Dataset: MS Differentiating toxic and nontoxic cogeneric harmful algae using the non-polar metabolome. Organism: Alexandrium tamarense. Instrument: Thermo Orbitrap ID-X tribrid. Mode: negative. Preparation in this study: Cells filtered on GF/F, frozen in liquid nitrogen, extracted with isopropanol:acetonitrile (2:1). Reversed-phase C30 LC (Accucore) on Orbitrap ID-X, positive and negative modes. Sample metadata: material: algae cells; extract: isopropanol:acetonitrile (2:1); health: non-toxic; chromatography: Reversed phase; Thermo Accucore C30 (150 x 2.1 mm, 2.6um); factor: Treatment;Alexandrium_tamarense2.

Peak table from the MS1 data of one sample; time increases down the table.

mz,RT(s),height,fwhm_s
581.329,152,2.4e5,3
841.475,152,1.8e5,8
898.573,152,1.7e5,7
521.328,152,1.7e5,2
696.514,152,1.5e5,7
774.444,152,1.4e5,4
807.563,152,1.2e5,6
839.564,153,7.6e5,6
491.411,153,6.1e5,4
805.478,153,5.5e5,3
953.550,153,3.8e5,4
671.391,153,3.7e5,3
1075.559,153,3.4e5,3
961.582,153,3.3e5,3
772.501,153,3.1e5,4
865.543,153,2.7e5,4
1029.570,153,2.1e5,3
679.442,153,2.0e5,8
803.474,153,1.9e5,8
599.370,153,1.7e5,3
685.454,153,1.7e5,3
939.634,153,1.6e5,3
535.402,153,1.5e5,4
569.469,153,1.3e5,7
650.463,153,7.0e5,4
499.365,153,6.6e5,4
681.458,153,3.9e5,9
1033.575,153,3.0e5,5
684.451,153,2.4e5,6
1137.586,153,2.1e5,3
609.400,153,2.0e5,3
299.099,153,1.8e5,11
1465.970,153,1.4e5,9
523.474,154,5.1e5,10
521.459,154,5.0e5,9
855.595,154,3.0e5,4
961.518,154,2.4e5,3
629.380,154,2.4e5,8
830.564,154,2.2e5,3
327.254,154,2.2e5,4
706.462,154,1.7e5,4
729.459,154,1.6e5,3
949.517,154,3.2e5,3
669.437,154,2.7e5,4
709.432,155,5.5e5,6
963.488,155,2.8e5,3
1902.036,155,1.9e5,2
927.511,155,1.9e5,3
564.366,155,1.7e5,2
1041.504,156,5.7e5,4
876.585,156,2.6e5,8
693.437,156,2.2e5,7
855.559,156,1.7e5,2
869.575,156,5.1e5,4
425.400,157,5.1e5,4
529.366,157,3.2e5,5
590.427,157,2.7e5,4
584.497,157,1.3e5,8
1365.976,157,1.2e5,15
569.478,157,7.0e5,4
553.483,157,6.3e5,8
555.462,157,5.8e5,6
635.525,157,5.5e5,4
505.427,157,4.3e5,3
475.328,157,4.3e5,3
721.562,157,4.2e5,6
678.495,157,4.0e5,3
159.975,157,3.5e5,3
621.509,157,3.5e5,4
639.520,157,3.3e5,4
705.458,157,3.0e5,10
641.380,157,2.8e5,4
509.349,157,2.7e5,3
547.377,157,2.6e5,3
753.589,157,2.5e5,3
567.499,157,2.4e5,4
638.544,157,2.4e5,3
751.573,157,2.4e5,5
683.547,157,2.3e5,4
681.567,157,2.3e5,6
625.541,157,2.1e5,3
651.382,157,2.1e5,3
655.396,157,2.1e5,5
691.552,157,2.1e5,5
894.541,157,2.0e5,4
293.176,157,1.9e5,4
809.615,157,1.9e5,3
540.473,157,1.8e5,9
673.408,157,1.8e5,10
653.380,157,1.6e5,4
823.595,157,1.6e5,5
821.615,157,1.4e5,12
781.620,157,1.4e5,9
607.494,158,7.3e5,4
881.509,158,7.0e5,3
637.505,158,6.9e5,4
625.504,158,6.8e5,10
651.520,158,6.7e5,3
549.454,158,5.8e5,9
658.472,158,5.8e5,2
681.531,158,5.6e5,4
767.451,158,5.4e5,2
507.443,158,5.2e5,5
667.552,158,5.1e5,3
665.536,158,5.1e5,4
695.547,158,4.6e5,4
231.932,158,4.2e5,4
653.536,158,4.0e5,4
459.363,158,4.0e5,4
623.525,158,4.0e5,4
663.520,158,4.0e5,4
737.557,158,3.9e5,4
709.562,158,3.8e5,4
483.443,158,3.7e5,3
883.590,158,3.7e5,7
674.467,158,3.7e5,3
381.337,158,3.6e5,4
897.504,158,3.6e5,5
563.468,158,3.5e5,3
807.451,158,3.4e5,3
723.578,158,3.3e5,3
679.552,158,3.3e5,5
1009.208,158,3.2e5,2
909.481,158,3.2e5,3
707.420,158,3.2e5,4
772.477,158,2.9e5,4
765.589,158,2.9e5,3
763.573,158,2.8e5,6
611.525,158,2.8e5,4
685.407,158,2.7e5,3
724.545,158,2.6e5,4
597.510,158,2.5e5,7
693.567,158,2.4e5,4
723.484,158,2.3e5,3
779.604,158,2.3e5,4
807.599,158,2.2e5,7
705.567,158,2.2e5,4
655.424,158,2.1e5,4
707.474,158,2.0e5,13
717.435,158,2.0e5,9
1112.923,158,2.0e5,4
737.594,158,2.0e5,3
578.487,158,2.0e5,12
633.510,158,2.0e5,3
619.494,158,1.9e5,12
749.594,158,1.9e5,9
767.604,158,1.9e5,4
587.408,158,1.9e5,8
751.610,158,1.8e5,4
463.343,158,1.7e5,2
538.421,158,1.6e5,4
711.578,158,1.5e5,4
823.631,158,1.4e5,3
655.479,158,1.3e5,2
775.456,158,1.3e5,6
469.390,158,7.7e5,3
1014.535,158,6.0e5,4
761.467,158,5.7e5,6
895.554,158,5.4e5,6
583.494,158,4.5e5,3
693.531,158,4.4e5,3
707.547,158,4.1e5,4
843.489,158,3.9e5,7
739.573,158,3.2e5,4
688.483,158,3.2e5,4
680.474,158,2.9e5,7
799.477,158,2.8e5,2
677.536,158,2.7e5,6
797.443,158,2.7e5,7
751.477,158,2.6e5,3
695.583,158,2.4e5,5
777.589,158,2.3e5,5
650.508,158,2.2e5,3
691.515,158,1.9e5,6
356.159,158,1.8e5,2
684.505,158,1.7e5,10
885.516,158,1.6e5,3
799.440,158,1.4e5,6
696.508,158,1.3e5,4
651.447,158,1.3e5,7
656.456,159,3.9e5,3
914.605,159,2.5e5,7
933.547,159,1.3e5,3
698.485,159,5.6e5,3
930.516,159,2.1e5,5
788.486,159,1.6e5,3
255.233,160,5.3e5,5
1185.768,160,5.1e5,2
755.474,160,4.3e5,6
902.549,160,4.3e5,3
927.634,160,4.2e5,4
783.436,160,3.9e5,3
992.523,160,3.7e5,3
896.558,160,3.5e5,4
713.402,160,1.6e5,8
984.260,160,1.5e5,3
891.657,160,1.5e5,12
966.918,160,1.3e5,3
1689.972,161,6.4e5,3
597.391,161,4.6e5,5
